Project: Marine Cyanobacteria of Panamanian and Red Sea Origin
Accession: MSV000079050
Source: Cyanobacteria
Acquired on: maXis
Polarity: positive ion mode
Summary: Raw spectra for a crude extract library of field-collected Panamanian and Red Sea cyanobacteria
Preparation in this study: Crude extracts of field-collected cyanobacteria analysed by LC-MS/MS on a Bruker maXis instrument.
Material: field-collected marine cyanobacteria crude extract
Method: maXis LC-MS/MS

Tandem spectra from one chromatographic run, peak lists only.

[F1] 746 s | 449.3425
141.1638 <19%> 149.0233 <58%> 150.0605 <10%> 171.0814 <11%> 177.0872 <7%> 187.0774 <12%> 199.0713 <10%> 209.0977 <8%> 211.0738 <11%> 213.0945 <7%> 222.1026 <8%> 225.0892 <15%> 235.1096 <8%> 239.1068 <17%> 253.1244 <8%> 431.3324 <9%> 447.3692 <12%> 449.3438 <100%>

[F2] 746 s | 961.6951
221.0883 <23%> 225.0439 <15%> 239.0997 <17%> 299.0642 <31%> 301.0571 <21%> 317.2108 <31%> 319.2236 <23%> 341.0185 <20%> 355.0737 <37%> 359.0253 <29%> 429.0894 <23%> 430.0889 <15%> 503.1073 <25%> 549.3782 <28%> 727.5138 <21%> 845.6183 <15%> 959.6802 <65%> 961.6899 <100%>

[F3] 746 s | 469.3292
100.0748 <10%> 109.0984 <5%> 194.1127 <8%> 226.2170 <5%> 289.1577 <7%> 426.3757 <5%> 449.4720 <11%> 452.4164 <8%> 454.4403 <6%> 466.3848 <10%> 466.5348 <5%> 467.3775 <10%> 469.3291 <100%>

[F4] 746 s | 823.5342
176.0735 <7%> 322.1745 <7%> 330.2420 <7%> 335.2520 <8%> 350.3371 <7%> 374.2352 <8%> 381.3517 <7%> 390.1953 <7%> 519.2911 <22%> 520.2963 <7%> 545.3077 <16%> 546.3121 <7%> 657.3651 <7%> 819.5975 <10%> 820.5849 <8%> 821.5808 <18%> 821.6543 <8%> 823.5338 <100%>

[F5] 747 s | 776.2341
223.0648 <32%> 266.9992 <18%> 281.0527 <24%> 285.0113 <29%> 297.0827 <18%> 299.0634 <49%> 341.0188 <21%> 355.0712 <62%> 356.0714 <21%> 357.0696 <16%> 359.0307 <27%> 371.1030 <100%> 372.1036 <26%> 373.0998 <16%> 429.0904 <18%> 445.1218 <50%> 446.1220 <23%> 503.1101 <18%>

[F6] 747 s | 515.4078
105.0677 <5%> 147.0683 <4%> 167.0554 <4%> 193.1205 <54%> 194.1233 <14%> 223.0599 <6%> 237.1105 <49%> 238.1142 <12%> 281.0541 <7%> 299.0630 <8%> 344.9731 <7%> 415.0417 <9%> 498.4670 <4%> 503.1056 <7%> 512.4798 <5%> 512.5172 <6%> 513.4050 <5%> 515.4082 <100%>

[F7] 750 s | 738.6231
147.0650 <20%> 149.0446 <36%> 221.0844 <20%> 225.0406 <21%> 236.1478 <31%> 239.0941 <23%> 281.0511 <55%> 299.0606 <100%> 359.0265 <34%> 380.3138 <32%> 429.0877 <27%> 430.0865 <19%> 500.3948 <36%> 503.1064 <52%> 504.1092 <24%> 735.6541 <21%> 736.6071 <39%> 738.6251 <63%>

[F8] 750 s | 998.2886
223.0634 <20%> 225.0432 <19%> 281.0511 <26%> 285.0089 <32%> 299.0594 <43%> 341.0151 <29%> 355.0694 <100%> 356.0701 <37%> 357.0660 <33%> 359.0271 <44%> 371.1025 <65%> 372.1004 <19%> 373.0949 <22%> 429.0888 <46%> 430.0862 <20%> 445.1230 <37%> 446.1213 <26%> 998.2873 <38%>

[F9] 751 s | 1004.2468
266.9954 <16%> 299.0619 <28%> 301.0547 <12%> 341.0163 <13%> 355.0702 <26%> 356.0698 <13%> 361.0232 <13%> 371.1000 <29%> 372.0958 <30%> 373.0946 <25%> 445.1194 <18%> 446.1171 <15%> 447.1160 <17%> 1000.2943 <13%> 1001.2874 <13%> 1001.6594 <13%> 1002.2811 <16%> 1004.2424 <100%>

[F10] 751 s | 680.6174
146.1155 <7%> 178.7855 <7%> 308.3005 <8%> 318.2196 <8%> 333.2910 <9%> 343.1331 <7%> 446.3427 <8%> 446.3867 <8%> 457.1921 <8%> 474.3878 <8%> 636.6171 <7%> 677.3706 <9%> 677.4341 <8%> 677.5895 <11%> 678.3585 <10%> 678.4394 <17%> 678.5706 <9%> 680.6166 <100%>

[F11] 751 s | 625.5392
119.0872 <6%> 146.1183 <6%> 151.0724 <7%> 155.0696 <7%> 207.1274 <7%> 252.1284 <8%> 271.1227 <7%> 286.2504 <5%> 369.2375 <7%> 429.3732 <5%> 529.3037 <6%> 593.5255 <5%> 622.4296 <5%> 622.5461 <7%> 623.4472 <7%> 623.5044 <7%> 623.6208 <6%> 625.5360 <100%>

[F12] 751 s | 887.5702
520.2453 <11%> 531.2363 <14%> 533.2507 <13%> 539.2495 <11%> 549.2484 <21%> 591.2575 <28%> 592.2650 <29%> 593.2723 <24%> 606.2800 <18%> 607.2889 <38%> 608.2813 <17%> 609.2675 <42%> 610.2742 <31%> 827.5489 <11%> 870.5589 <36%> 871.5660 <17%> 885.5851 <40%> 887.5671 <100%>

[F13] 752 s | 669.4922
180.1310 <2%> 218.1369 <2%> 260.1267 <2%> 264.1388 <2%> 429.0887 <2%> 431.0914 <2%> 432.0846 <2%> 444.3743 <3%> 446.3881 <7%> 460.3981 <9%> 461.4016 <3%> 665.4743 <2%> 666.4715 <3%> 666.5074 <3%> 666.6113 <2%> 667.4604 <3%> 667.5786 <3%> 669.4893 <100%>

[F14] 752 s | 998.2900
223.0629 <20%> 281.0512 <20%> 285.0110 <19%> 299.0617 <33%> 341.0190 <43%> 355.0709 <100%> 356.0707 <40%> 357.0674 <26%> 359.0275 <37%> 371.1012 <43%> 372.1028 <26%> 373.1007 <19%> 429.0904 <28%> 430.0863 <22%> 445.1184 <30%> 446.1185 <19%> 505.1019 <15%> 998.2857 <27%>

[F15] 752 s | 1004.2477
149.0456 <22%> 225.0401 <16%> 281.0468 <15%> 300.0611 <18%> 341.0223 <22%> 355.0681 <42%> 356.0684 <37%> 357.0681 <26%> 371.0988 <31%> 372.1033 <28%> 373.0975 <23%> 430.0872 <17%> 446.1133 <16%> 447.1152 <26%> 1000.2775 <29%> 1001.2850 <26%> 1002.2872 <22%> 1004.2435 <100%>

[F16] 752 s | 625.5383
197.1050 <6%> 238.0965 <6%> 264.1743 <5%> 282.7334 <6%> 295.2556 <5%> 335.2176 <10%> 340.3668 <7%> 355.0719 <6%> 374.3147 <6%> 411.3625 <5%> 525.3898 <5%> 578.5592 <5%> 597.4025 <5%> 622.5427 <7%> 623.4766 <5%> 623.5934 <7%> 623.6968 <6%> 625.5335 <100%>

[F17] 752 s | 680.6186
115.0870 <11%> 129.1021 <9%> 160.0837 <6%> 173.1317 <7%> 236.1426 <7%> 265.2498 <6%> 279.1319 <9%> 311.2935 <7%> 385.3104 <8%> 458.3782 <11%> 460.3943 <7%> 647.4465 <8%> 661.6627 <7%> 677.4650 <9%> 677.6582 <8%> 678.3623 <7%> 678.4822 <12%> 680.6166 <100%>

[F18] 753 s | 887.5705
429.3718 <20%> 520.2489 <12%> 531.2409 <17%> 547.2690 <14%> 549.2493 <18%> 591.2618 <17%> 592.2621 <22%> 593.2714 <22%> 594.2798 <13%> 606.2798 <15%> 607.2912 <41%> 608.2891 <21%> 609.2703 <49%> 610.2795 <23%> 870.5660 <21%> 871.5665 <19%> 885.5895 <37%> 887.5673 <100%>

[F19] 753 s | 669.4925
111.1190 <2%> 121.1010 <3%> 221.0810 <2%> 346.7159 <3%> 396.2402 <3%> 430.3428 <3%> 432.3690 <3%> 444.3632 <3%> 446.3789 <3%> 447.3871 <2%> 460.3994 <4%> 472.3569 <2%> 666.4731 <3%> 666.5104 <4%> 666.5516 <4%> 667.4017 <3%> 667.5770 <4%> 669.4901 <100%>

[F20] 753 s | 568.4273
107.0836 <9%> 109.1018 <11%> 119.0842 <12%> 143.0871 <13%> 145.1019 <11%> 159.1135 <16%> 171.1192 <11%> 173.1320 <11%> 183.1168 <14%> 185.1331 <17%> 203.1764 <15%> 217.1586 <11%> 313.2693 <9%> 444.3717 <12%> 550.4779 <11%> 565.5325 <20%> 566.5432 <22%> 568.4275 <100%>

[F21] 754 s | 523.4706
95.0845 <4%> 139.1149 <5%> 201.1717 <6%> 217.2021 <6%> 242.2093 <4%> 270.2409 <6%> 271.2482 <5%> 272.1173 <6%> 298.2719 <15%> 299.0758 <4%> 300.0610 <4%> 435.2183 <8%> 436.4492 <5%> 520.4247 <13%> 521.3803 <15%> 521.4310 <19%> 523.4688 <100%>

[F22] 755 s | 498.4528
227.1988 <10%> 242.2088 <8%> 270.2433 <100%> 270.2864 <7%> 271.2470 <14%> 272.2452 <8%> 288.2531 <10%> 298.2748 <66%> 299.2769 <38%> 316.2778 <17%> 326.3085 <9%> 354.3430 <7%> 495.3615 <10%> 495.4348 <10%> 495.5675 <14%> 496.3674 <9%> 496.5603 <9%> 498.4590 <32%>

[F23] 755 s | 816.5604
231.1013 <16%> 259.0917 <21%> 261.1153 <30%> 277.1086 <38%> 293.1708 <16%> 295.1247 <17%> 305.1057 <35%> 323.1136 <49%> 355.0713 <26%> 362.1582 <27%> 704.4196 <15%> 754.5023 <19%> 756.5305 <23%> 759.5009 <29%> 760.4916 <16%> 813.5582 <34%> 814.5471 <27%> 816.5560 <100%>

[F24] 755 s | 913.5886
351.1082 <11%> 465.2251 <9%> 503.2498 <14%> 552.2766 <12%> 565.2448 <15%> 579.2599 <23%> 580.2693 <12%> 591.2574 <10%> 606.2497 <9%> 607.2537 <22%> 637.3007 <10%> 639.2794 <25%> 640.2816 <11%> 659.3718 <13%> 885.5467 <17%> 911.5726 <11%> 911.6773 <10%> 913.5839 <100%>

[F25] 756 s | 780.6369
118.0867 <4%> 236.1505 <26%> 252.1450 <28%> 454.3829 <4%> 482.3834 <5%> 496.3995 <7%> 498.3807 <20%> 499.3847 <13%> 500.3964 <18%> 501.4032 <7%> 514.4092 <33%> 515.4091 <17%> 516.3917 <91%> 517.3922 <42%> 777.5454 <4%> 778.5486 <4%> 778.6539 <74%> 780.6373 <100%>

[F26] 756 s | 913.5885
351.1092 <8%> 552.2700 <15%> 564.2610 <7%> 565.2386 <13%> 579.2636 <28%> 580.2577 <14%> 581.2708 <8%> 591.2529 <10%> 606.2460 <11%> 607.2553 <27%> 609.2579 <8%> 637.3076 <11%> 638.3002 <9%> 639.2885 <49%> 659.3580 <18%> 731.5185 <10%> 911.5750 <7%> 913.5903 <100%>

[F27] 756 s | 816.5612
213.0876 <16%> 259.0984 <17%> 277.1096 <28%> 287.0930 <40%> 305.1049 <50%> 305.1748 <16%> 316.1571 <20%> 323.1154 <65%> 362.1565 <27%> 445.2617 <17%> 539.2605 <30%> 700.4840 <21%> 759.5015 <32%> 760.4975 <15%> 813.5685 <15%> 814.5497 <21%> 814.6420 <19%> 816.5627 <100%>

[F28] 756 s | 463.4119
107.0839 <5%> 133.1044 <5%> 141.1622 <8%> 149.0231 <12%> 149.0433 <7%> 149.1013 <7%> 225.0422 <8%> 241.2034 <7%> 266.2483 <5%> 280.2623 <7%> 321.2138 <5%> 364.3574 <5%> 461.3899 <9%> 463.4098 <100%>

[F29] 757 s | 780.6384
178.1075 <4%> 236.1477 <13%> 237.1460 <4%> 252.1442 <21%> 253.1461 <7%> 482.3848 <8%> 498.3812 <16%> 499.3809 <4%> 500.3966 <18%> 501.3972 <6%> 514.4105 <30%> 515.4142 <10%> 516.3909 <52%> 517.3940 <14%> 518.3967 <6%> 777.5619 <7%> 778.6522 <55%> 780.6405 <100%>

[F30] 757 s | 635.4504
146.1168 <16%> 165.0850 <10%> 229.1095 <8%> 312.3061 <8%> 379.2790 <6%> 411.1933 <5%> 424.4114 <8%> 465.2461 <5%> 523.3325 <11%> 631.4051 <9%> 632.4473 <8%> 632.6479 <5%> 633.3284 <5%> 633.4363 <34%> 635.4521 <100%>

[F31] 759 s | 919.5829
503.2387 <18%> 552.2720 <15%> 565.2500 <14%> 579.2582 <21%> 580.2675 <19%> 607.2582 <35%> 639.2831 <18%> 640.2913 <17%> 641.2830 <13%> 731.5151 <13%> 800.5750 <13%> 807.5137 <14%> 885.5457 <13%> 915.5996 <51%> 916.6053 <46%> 917.5849 <96%> 917.6120 <100%> 919.5834 <54%>

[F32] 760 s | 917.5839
305.1031 <9%> 351.1061 <20%> 418.1956 <9%> 469.3364 <22%> 547.2585 <9%> 552.2692 <12%> 565.2383 <26%> 579.2576 <41%> 580.2609 <26%> 591.2628 <22%> 607.2496 <14%> 611.3759 <11%> 639.2780 <21%> 640.2836 <11%> 742.4594 <10%> 913.5791 <15%> 914.5944 <100%> 915.5958 <62%>

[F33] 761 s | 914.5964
418.1911 <28%> 465.4307 <32%> 469.3322 <21%> 521.2453 <18%> 531.2397 <19%> 565.2545 <20%> 579.2559 <36%> 591.2656 <26%> 592.2697 <21%> 607.2528 <26%> 636.2821 <19%> 639.2794 <39%> 855.5757 <22%> 856.5812 <18%> 885.5464 <29%> 911.5927 <20%> 911.6434 <20%> 914.5974 <100%>

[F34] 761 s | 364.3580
112.1104 <5%> 364.3573 <100%>

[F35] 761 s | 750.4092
236.1501 <7%> 252.1434 <4%> 470.3811 <3%> 472.3581 <2%> 488.3916 <12%> 489.3984 <4%> 490.3768 <2%> 500.3944 <12%> 516.3916 <2%> 693.3435 <3%> 694.3530 <3%> 709.3775 <100%> 710.3830 <42%> 711.3779 <45%> 711.4761 <3%> 712.3804 <20%> 713.3813 <4%> 748.5252 <4%>

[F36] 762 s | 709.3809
144.0996 <13%> 236.1491 <73%> 454.3458 <16%> 456.3720 <33%> 458.3843 <23%> 459.3887 <12%> 460.3620 <21%> 472.3616 <50%> 473.3677 <23%> 474.3762 <100%> 474.4353 <12%> 475.3807 <28%> 476.3890 <12%> 488.4035 <16%> 502.4014 <19%> 706.5248 <13%> 707.5281 <16%> 707.6229 <14%>

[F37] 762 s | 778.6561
236.1481 <19%> 237.1506 <4%> 252.1424 <23%> 482.3838 <6%> 496.4011 <5%> 498.3749 <14%> 500.3945 <18%> 501.3938 <8%> 514.4113 <30%> 515.4060 <13%> 516.3870 <46%> 517.3860 <20%> 774.6340 <5%> 775.5412 <5%> 775.6891 <5%> 776.6516 <8%> 776.6993 <9%> 778.6526 <100%>

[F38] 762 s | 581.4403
64.0950 <6%> 121.1248 <6%> 123.1195 <9%> 145.1041 <6%> 165.0931 <7%> 183.1167 <5%> 209.1327 <5%> 227.1465 <7%> 229.1592 <11%> 282.2748 <6%> 302.1500 <6%> 430.3764 <6%> 532.4037 <8%> 563.4197 <6%> 564.4683 <6%> 578.4545 <7%> 579.4566 <7%> 581.4385 <100%>

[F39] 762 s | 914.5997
294.1786 <12%> 298.1784 <13%> 333.0962 <15%> 355.1769 <16%> 372.1767 <13%> 378.1960 <14%> 383.3134 <12%> 547.2324 <13%> 579.2593 <20%> 580.2572 <20%> 591.2527 <27%> 607.2529 <21%> 608.2575 <14%> 635.3140 <12%> 639.2755 <31%> 854.5780 <16%> 856.5931 <14%> 914.5906 <100%>

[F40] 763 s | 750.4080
236.1495 <4%> 488.3942 <7%> 500.3935 <6%> 501.3974 <3%> 514.4080 <2%> 516.3905 <2%> 693.3480 <5%> 694.3513 <2%> 709.3809 <100%> 710.3826 <43%> 711.3800 <54%> 712.3828 <20%> 713.3857 <3%>

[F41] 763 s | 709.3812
146.1236 <10%> 236.1509 <67%> 237.1545 <12%> 279.0830 <9%> 353.1602 <11%> 444.3619 <10%> 454.3514 <13%> 456.3640 <24%> 458.3831 <20%> 460.3611 <25%> 468.3574 <11%> 472.3638 <52%> 473.3625 <18%> 474.3793 <100%> 475.3858 <30%> 488.3909 <12%> 707.3651 <10%> 707.6179 <13%>

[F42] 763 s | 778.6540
200.1292 <8%> 236.1487 <14%> 237.1553 <7%> 252.1444 <27%> 482.3849 <7%> 496.3910 <8%> 498.3770 <10%> 500.3918 <30%> 501.3918 <8%> 514.4099 <35%> 515.4103 <11%> 516.3897 <60%> 517.3922 <13%> 775.5272 <11%> 775.6820 <10%> 776.5291 <5%> 776.6961 <9%> 778.6527 <100%>

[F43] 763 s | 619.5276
97.0594 <1%> 135.1162 <1%> 146.1172 <1%> 258.2248 <1%> 264.2664 <1%> 310.3158 <1%> 318.2226 <1%> 318.2735 <1%> 322.2546 <1%> 468.3525 <1%> 482.2806 <1%> 572.3117 <1%> 616.4000 <1%> 616.5092 <1%> 616.5656 <1%> 617.4205 <2%> 617.4926 <4%> 619.5272 <100%>

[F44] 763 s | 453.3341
111.1168 <6%> 187.0362 <48%> 188.0367 <8%> 273.1767 <4%> 451.1312 <5%> 451.2172 <7%> 451.4058 <4%> 453.3334 <100%>

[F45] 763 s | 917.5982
293.1046 <13%> 316.1803 <13%> 333.0951 <21%> 531.2390 <13%> 559.2545 <12%> 579.2522 <22%> 580.2584 <26%> 591.2606 <21%> 592.2686 <13%> 606.2416 <13%> 607.2551 <16%> 609.2565 <13%> 639.2826 <14%> 856.5808 <20%> 857.6036 <16%> 914.5953 <77%> 915.5992 <62%> 917.6032 <100%>

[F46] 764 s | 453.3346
187.0361 <35%> 205.0461 <5%> 297.2788 <8%> 451.2107 <6%> 453.3339 <100%>

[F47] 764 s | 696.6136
144.1014 <8%> 162.1131 <8%> 236.1496 <13%> 383.3259 <5%> 444.3616 <5%> 458.3836 <38%> 459.3873 <17%> 460.3965 <21%> 461.3671 <6%> 474.3850 <22%> 475.4149 <6%> 488.4182 <6%> 693.1332 <7%> 693.6144 <5%> 694.1323 <6%> 694.5668 <8%> 694.6163 <9%> 696.6102 <100%>

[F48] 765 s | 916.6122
305.1002 <7%> 351.1048 <9%> 552.2635 <12%> 553.2639 <7%> 577.2822 <9%> 579.2537 <9%> 591.2531 <11%> 592.2607 <8%> 593.2704 <10%> 606.2527 <8%> 636.3021 <13%> 637.2875 <12%> 638.3002 <8%> 640.2755 <9%> 799.5605 <8%> 913.6230 <15%> 914.6042 <48%> 916.6076 <100%>

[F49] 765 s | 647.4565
115.0867 <8%> 135.1129 <6%> 147.1201 <7%> 165.0550 <6%> 190.1223 <8%> 193.0457 <6%> 211.0624 <9%> 245.1172 <6%> 276.1566 <6%> 286.1430 <11%> 291.1110 <10%> 294.1330 <7%> 304.1578 <6%> 347.1789 <18%> 348.1750 <8%> 441.2891 <13%> 645.4703 <16%> 647.4528 <100%>

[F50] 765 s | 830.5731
260.1588 <13%> 277.1089 <17%> 288.1611 <13%> 306.1707 <12%> 334.1644 <17%> 335.1685 <11%> 374.1552 <14%> 375.1617 <9%> 534.2580 <12%> 535.2741 <15%> 551.2664 <13%> 657.4135 <13%> 717.4354 <9%> 718.4503 <13%> 719.4655 <10%> 768.5377 <17%> 828.5624 <100%> 830.5706 <83%>

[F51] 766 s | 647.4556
161.1328 <4%> 191.1254 <5%> 217.1331 <5%> 286.1417 <5%> 291.1124 <7%> 292.1189 <5%> 304.1536 <5%> 322.1668 <4%> 347.1732 <15%> 348.1747 <5%> 385.2249 <4%> 423.2027 <5%> 441.2921 <6%> 535.3234 <11%> 536.3241 <5%> 644.5323 <5%> 645.4880 <7%> 647.4506 <100%>

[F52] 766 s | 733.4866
233.0815 <11%> 236.1465 <9%> 251.0917 <9%> 265.2535 <7%> 279.0877 <34%> 289.1427 <6%> 297.0936 <9%> 380.3161 <15%> 381.3144 <7%> 417.2918 <8%> 439.3964 <9%> 472.3604 <10%> 500.3932 <12%> 729.6008 <7%> 730.5232 <15%> 730.5785 <11%> 731.5219 <12%> 733.4885 <100%>

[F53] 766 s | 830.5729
242.1486 <10%> 277.1065 <14%> 295.1169 <14%> 297.1277 <10%> 316.1468 <10%> 334.1633 <20%> 355.0678 <10%> 374.1561 <15%> 535.2714 <12%> 551.2592 <16%> 552.2667 <16%> 716.4379 <9%> 768.5330 <16%> 770.5496 <23%> 771.5493 <14%> 827.6011 <11%> 828.5568 <94%> 830.5674 <100%>

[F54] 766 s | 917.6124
360.1814 <14%> 378.1870 <13%> 521.2505 <15%> 565.2405 <17%> 577.2778 <18%> 578.2731 <13%> 579.2534 <15%> 591.2571 <13%> 607.2593 <21%> 623.2835 <16%> 639.3072 <24%> 640.2828 <17%> 731.5027 <12%> 841.5795 <15%> 856.5807 <21%> 914.5934 <42%> 915.6020 <81%> 917.6072 <100%>

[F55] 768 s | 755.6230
236.1482 <20%> 252.1490 <4%> 482.3846 <4%> 488.3943 <13%> 489.3978 <4%> 500.3922 <8%> 501.3953 <8%> 514.4025 <6%> 516.3909 <10%> 695.3497 <5%> 710.3864 <20%> 711.3802 <100%> 712.3829 <58%> 713.3846 <19%> 751.6235 <5%> 752.6382 <48%> 753.6423 <37%> 755.6282 <10%>

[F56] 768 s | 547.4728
123.1185 <40%> 135.0791 <45%> 149.1320 <54%> 159.1152 <64%> 171.1147 <45%> 175.1472 <43%> 185.1285 <76%> 197.1349 <45%> 207.1173 <40%> 283.2021 <43%> 336.2346 <44%> 459.3660 <44%> 472.3672 <100%> 544.4371 <39%> 544.4695 <47%> 545.3686 <79%> 545.4661 <58%> 547.4740 <71%>

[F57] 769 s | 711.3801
236.1509 <100%> 237.0796 <40%> 237.1523 <18%> 266.9963 <21%> 341.0204 <18%> 371.0999 <39%> 429.0887 <45%> 445.1172 <26%> 454.3523 <32%> 456.3674 <19%> 458.3845 <18%> 472.3616 <67%> 473.3632 <40%> 474.3791 <91%> 475.3787 <32%> 488.3922 <25%> 708.5798 <78%> 709.5826 <39%>

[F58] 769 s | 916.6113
177.0853 <21%> 207.1023 <24%> 255.2348 <34%> 351.1109 <26%> 565.2465 <21%> 577.2730 <27%> 579.2613 <19%> 591.2643 <35%> 592.2631 <21%> 623.2876 <53%> 625.2782 <18%> 640.2810 <17%> 841.5575 <25%> 912.6893 <18%> 913.6046 <24%> 914.5979 <40%> 914.6992 <27%> 916.6061 <100%>

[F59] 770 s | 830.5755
249.1116 <3%> 270.1517 <8%> 277.1057 <4%> 288.1596 <4%> 295.1151 <4%> 317.1641 <3%> 334.1650 <12%> 336.1735 <3%> 352.1791 <4%> 535.2656 <3%> 551.2603 <5%> 658.4310 <4%> 719.4618 <4%> 768.5558 <5%> 770.5532 <14%> 771.5574 <5%> 828.5613 <15%> 830.5742 <100%>

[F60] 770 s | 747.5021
205.0870 <3%> 223.0945 <2%> 236.1499 <4%> 251.0935 <13%> 463.2323 <3%> 488.3935 <3%> 495.2927 <2%> 500.3955 <3%> 575.3549 <5%> 687.4784 <3%> 693.3522 <4%> 709.3815 <100%> 710.3839 <38%> 711.3813 <29%> 712.3839 <3%> 744.5392 <6%> 745.5431 <4%> 747.5030 <36%>

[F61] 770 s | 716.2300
236.1479 <27%> 237.0796 <45%> 238.0792 <24%> 285.0097 <22%> 297.0830 <26%> 355.0695 <31%> 359.0322 <22%> 371.1026 <62%> 372.1024 <20%> 373.0966 <19%> 429.0870 <48%> 430.0846 <22%> 445.1190 <45%> 446.1182 <22%> 474.3807 <37%> 712.6077 <84%> 713.6097 <100%> 714.6109 <39%>

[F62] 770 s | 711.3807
144.1029 <14%> 236.1498 <66%> 237.0766 <15%> 237.1569 <11%> 359.0278 <13%> 445.1190 <11%> 454.3482 <13%> 455.3507 <11%> 456.3691 <21%> 460.3623 <18%> 472.3630 <77%> 473.3651 <35%> 474.3786 <76%> 475.3829 <22%> 488.3925 <36%> 708.5763 <100%> 709.4080 <9%> 709.5845 <52%>

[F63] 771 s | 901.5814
146.1170 <13%> 429.2759 <15%> 533.2524 <16%> 573.2549 <14%> 593.2733 <22%> 605.2769 <81%> 606.2721 <26%> 607.2557 <15%> 608.2548 <13%> 622.2751 <20%> 623.2858 <39%> 624.2902 <20%> 884.5461 <14%> 885.5431 <28%> 887.5601 <14%> 898.6183 <14%> 899.5975 <27%> 901.5804 <100%>

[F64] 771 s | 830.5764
277.1076 <13%> 288.1582 <8%> 295.1165 <7%> 306.1731 <9%> 332.1549 <7%> 334.1667 <19%> 335.1623 <6%> 535.2631 <6%> 551.2683 <6%> 658.4233 <10%> 718.4527 <8%> 719.4691 <13%> 720.4666 <7%> 770.5527 <16%> 771.5626 <6%> 827.5541 <7%> 828.5600 <27%> 830.5775 <100%>

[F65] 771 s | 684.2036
149.0441 <20%> 221.0853 <22%> 225.0418 <28%> 239.0957 <24%> 299.0610 <25%> 341.0174 <38%> 355.0706 <46%> 359.0300 <56%> 360.0305 <16%> 429.0909 <59%> 430.0902 <38%> 446.3451 <29%> 472.3663 <15%> 680.6188 <38%> 681.6198 <50%> 682.5677 <54%> 682.6249 <36%> 684.2028 <100%>

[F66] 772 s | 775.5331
144.1002 <7%> 236.1512 <19%> 252.1452 <13%> 371.0959 <7%> 495.2876 <16%> 496.3940 <15%> 496.4574 <6%> 498.3816 <7%> 500.3935 <26%> 501.3969 <8%> 514.4125 <31%> 515.4146 <10%> 516.3906 <16%> 521.3047 <13%> 522.3265 <6%> 772.6357 <7%> 773.5961 <9%> 775.5337 <100%>

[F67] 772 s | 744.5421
159.0814 <12%> 205.0867 <38%> 233.0815 <31%> 251.0914 <100%> 252.0952 <21%> 269.1016 <34%> 463.2318 <10%> 488.3965 <14%> 575.3565 <27%> 576.3583 <12%> 635.3773 <16%> 687.4808 <25%> 709.3807 <49%> 740.6382 <15%> 741.6461 <14%> 742.5259 <36%> 742.6525 <10%> 744.5389 <55%>

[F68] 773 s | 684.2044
149.0464 <17%> 221.0809 <19%> 225.0412 <20%> 266.9986 <16%> 285.0094 <19%> 299.0591 <16%> 341.0160 <25%> 355.0667 <31%> 357.0603 <14%> 359.0266 <44%> 360.0312 <14%> 429.0880 <55%> 430.0908 <30%> 431.0821 <14%> 680.6208 <57%> 681.6195 <34%> 682.5707 <36%> 684.2022 <100%>

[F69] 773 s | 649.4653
149.0595 <6%> 167.0713 <8%> 195.0654 <7%> 213.0725 <26%> 214.0763 <7%> 265.2503 <6%> 423.1974 <6%> 477.3173 <11%> 478.3233 <7%> 535.3261 <14%> 536.3273 <8%> 537.3339 <11%> 589.4448 <12%> 646.4927 <6%> 646.5875 <8%> 647.4460 <73%> 647.5760 <11%> 649.4624 <100%>

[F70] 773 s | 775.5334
236.1479 <27%> 252.1418 <17%> 482.3803 <10%> 483.3872 <7%> 495.2903 <26%> 496.3924 <12%> 498.3744 <10%> 500.3927 <55%> 501.3970 <21%> 514.4090 <72%> 515.4103 <25%> 515.4581 <7%> 516.3925 <18%> 521.3041 <8%> 772.6175 <8%> 773.4326 <8%> 773.5922 <25%> 775.5306 <100%>

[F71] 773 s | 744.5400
187.0754 <15%> 205.0861 <20%> 223.0978 <14%> 233.0811 <19%> 251.0910 <95%> 269.1020 <69%> 270.1069 <13%> 308.1494 <13%> 575.3548 <19%> 684.5130 <17%> 687.4766 <26%> 688.4808 <16%> 709.3807 <20%> 740.6423 <16%> 741.6424 <16%> 742.5208 <30%> 742.6355 <11%> 744.5365 <100%>

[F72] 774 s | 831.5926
239.0935 <5%> 263.1052 <5%> 277.1041 <6%> 278.1438 <6%> 295.1166 <10%> 299.0565 <5%> 334.1640 <8%> 355.0666 <8%> 607.3546 <13%> 645.4082 <5%> 719.4726 <14%> 720.4828 <7%> 769.5059 <5%> 771.5560 <7%> 828.5517 <9%> 828.6157 <7%> 829.5952 <40%> 831.5920 <100%>

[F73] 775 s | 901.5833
533.2535 <14%> 545.2609 <13%> 550.2488 <16%> 592.2647 <22%> 593.2740 <16%> 605.2719 <78%> 606.2802 <35%> 607.2619 <22%> 621.3077 <24%> 622.2738 <32%> 623.2854 <35%> 624.2899 <19%> 883.5494 <13%> 884.5623 <14%> 897.5721 <14%> 898.6746 <16%> 899.5968 <17%> 901.5759 <100%>

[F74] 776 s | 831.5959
146.1176 <7%> 149.0430 <5%> 150.1274 <7%> 259.0947 <6%> 270.1483 <4%> 277.1086 <7%> 295.1179 <12%> 334.1612 <9%> 355.0764 <5%> 426.2451 <5%> 475.0067 <5%> 536.2727 <5%> 719.4702 <11%> 720.4725 <5%> 770.5625 <4%> 828.5560 <9%> 829.6003 <100%> 831.5974 <91%>
